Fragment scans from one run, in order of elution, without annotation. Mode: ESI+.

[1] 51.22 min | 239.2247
[
44.905;4958,
56.969;4135,
58.933;1639,
72.935;5593,
89.035;2826,
91.027;6678,
102.042;9999,
105.054;3492,
132.983;2436,
221.050;9862
]

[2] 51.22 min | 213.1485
[
54.958;8060,
56.946;5632,
72.981;3107,
80.962;2375,
83.027;2539,
97.079;3047,
111.019;2828,
126.026;4741,
141.083;9999,
157.000;2631
]

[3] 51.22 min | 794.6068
[
102.117;2401,
128.994;450,
184.090;9999,
185.112;1618,
227.264;458,
264.192;820,
524.208;669,
550.490;530,
612.632;879,
654.651;677
]

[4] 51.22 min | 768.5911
[
86.034;689,
184.082;9999,
185.020;1869,
269.000;442,
335.753;359,
495.214;424,
523.691;401,
527.491;364,
628.641;1081,
682.730;400
]

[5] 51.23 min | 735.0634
[
88.041;1745,
102.126;9999,
382.881;2064,
452.809;1583,
466.675;4152,
508.855;3159,
511.823;1756,
550.934;6816,
618.524;1631,
693.263;1803
]

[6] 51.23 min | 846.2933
[
149.090;2494,
166.972;2834,
221.179;9999,
225.252;2734,
239.032;6362,
286.271;2507,
298.989;6918,
369.008;3825,
549.219;1948,
549.560;2617
]

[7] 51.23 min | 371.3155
[
73.002;7861,
91.111;6791,
128.910;2832,
270.822;2097,
284.958;4816,
285.860;3205,
286.871;9999,
287.201;4436,
355.206;2580,
357.201;4987
]

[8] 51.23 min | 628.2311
[
221.170;9581,
223.012;9999,
225.052;9479,
227.123;5952,
240.935;9838,
242.184;4816,
284.941;4758,
297.107;6110,
472.388;5461,
576.266;4556
]

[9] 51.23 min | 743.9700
[
384.889;1887,
412.703;3213,
427.942;2169,
470.065;2042,
483.924;1853,
496.700;2363,
511.785;7914,
538.823;9999,
620.872;9447,
701.854;2317
]

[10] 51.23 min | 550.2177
[
222.086;710,
223.024;766,
239.128;602,
240.094;754,
241.041;748,
356.925;2084,
384.739;9999,
426.831;5932,
468.838;3789,
510.921;1760
]

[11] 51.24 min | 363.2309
[
56.952;1793,
87.981;208,
102.138;9999,
121.032;257,
149.020;3530,
195.073;243,
250.976;986,
317.333;265,
345.316;276
]

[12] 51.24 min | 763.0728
[
102.139;9999,
184.011;748,
185.161;989,
286.272;1748,
300.239;1152,
432.326;865,
597.661;771,
611.828;662,
619.733;1387,
629.008;701
]

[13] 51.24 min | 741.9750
[
184.070;5356,
185.952;2627,
409.806;3383,
452.055;2281,
493.712;3166,
494.050;2761,
508.897;6742,
522.937;2863,
535.831;9999,
617.958;4091
]

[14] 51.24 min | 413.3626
[
70.992;5034,
85.033;3908,
87.990;1969,
101.089;2228,
111.067;3462,
129.134;2795,
189.131;3098,
242.979;2279,
385.818;1991,
413.363;9999
]

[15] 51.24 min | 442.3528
[
58.947;2593,
81.013;787,
88.087;9999,
98.959;4004,
100.095;1150,
117.023;802,
285.127;810,
352.251;698,
353.164;1882,
400.145;682
]

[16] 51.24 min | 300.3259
[
56.970;9999,
71.044;4050,
83.041;4596,
85.043;3456,
86.008;4085,
89.074;3125,
114.064;2881,
140.954;2654,
240.015;7880,
281.952;3120
]

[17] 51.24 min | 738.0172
[
74.100;824,
102.124;9999,
385.680;707,
495.286;800,
511.866;2065,
526.946;1639,
553.970;3532,
585.666;585,
586.026;993,
660.361;575
]

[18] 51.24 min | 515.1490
[
88.094;9999,
121.022;1449,
356.432;666,
356.845;1268,
388.669;721,
400.064;576,
420.980;1246,
426.440;671,
430.816;782,
515.142;7255
]

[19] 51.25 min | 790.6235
[
81.002;424,
88.109;630,
142.082;399,
183.950;9999,
185.112;2442,
185.992;1263,
225.232;528,
519.306;402,
731.708;518,
759.608;617
]

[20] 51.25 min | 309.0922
[
56.959;1719,
58.959;9999,
81.020;325,
83.036;297,
101.089;503,
117.055;687,
123.126;3369,
175.031;329,
212.929;740,
267.186;499
]

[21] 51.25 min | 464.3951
[
72.923;1238,
74.032;1119,
90.993;1499,
102.093;1359,
343.027;1944,
358.858;1636,
360.045;2087,
360.994;9999,
431.045;3784,
447.188;1001
]

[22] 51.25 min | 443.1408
[
56.964;611,
71.057;1095,
121.068;511,
139.083;1128,
149.138;281,
185.134;2379,
203.142;9999,
239.102;233,
240.018;245,
315.294;341
]

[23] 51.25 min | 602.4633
[
66.977;5235,
81.025;7147,
94.965;9379,
284.805;5719,
399.745;7136,
412.818;7720,
427.829;9009,
441.855;4544,
454.819;9999,
469.547;5886
]

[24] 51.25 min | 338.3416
[
59.006;4812,
83.052;3327,
97.062;4450,
110.927;3181,
123.003;4685,
210.139;5248,
213.141;4262,
220.995;3132,
249.142;9999,
277.157;3449
]

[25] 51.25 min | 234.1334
[
42.926;1363,
44.903;1969,
83.035;2293,
111.074;6049,
128.999;1158,
154.983;8149,
173.093;9999,
178.031;1703,
199.006;1771,
217.051;9164
]

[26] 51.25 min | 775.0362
[
314.224;3349,
315.264;5908,
383.728;3405,
425.757;5517,
467.746;5390,
482.780;2235,
483.953;2304,
509.977;9999,
541.908;6630,
714.910;2839
]

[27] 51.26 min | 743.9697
[
184.100;1854,
413.685;4331,
427.699;2452,
456.062;1717,
497.888;4707,
511.892;2954,
512.765;4943,
539.902;9999,
620.931;1749,
621.898;7812
]

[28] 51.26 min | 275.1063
[
57.012;1832,
71.014;1041,
80.959;1099,
95.089;1994,
104.976;9999,
109.096;2241,
123.021;2163,
197.050;4371,
217.178;1536,
257.068;1362
]

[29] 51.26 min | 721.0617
[
88.060;9999,
400.867;2654,
429.708;2325,
473.869;2651,
487.916;2517,
525.046;2724,
526.531;2837,
539.715;2157,
541.712;2499,
582.893;2474
]

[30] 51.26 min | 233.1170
[
56.969;9999,
58.939;4835,
68.954;3601,
105.070;3415,
134.980;2696,
159.003;4261,
177.153;4117,
187.099;3122,
191.045;3266,
215.152;4153
]

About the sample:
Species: Homo sapiens
MS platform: Orbitrap Eclipse
Sample: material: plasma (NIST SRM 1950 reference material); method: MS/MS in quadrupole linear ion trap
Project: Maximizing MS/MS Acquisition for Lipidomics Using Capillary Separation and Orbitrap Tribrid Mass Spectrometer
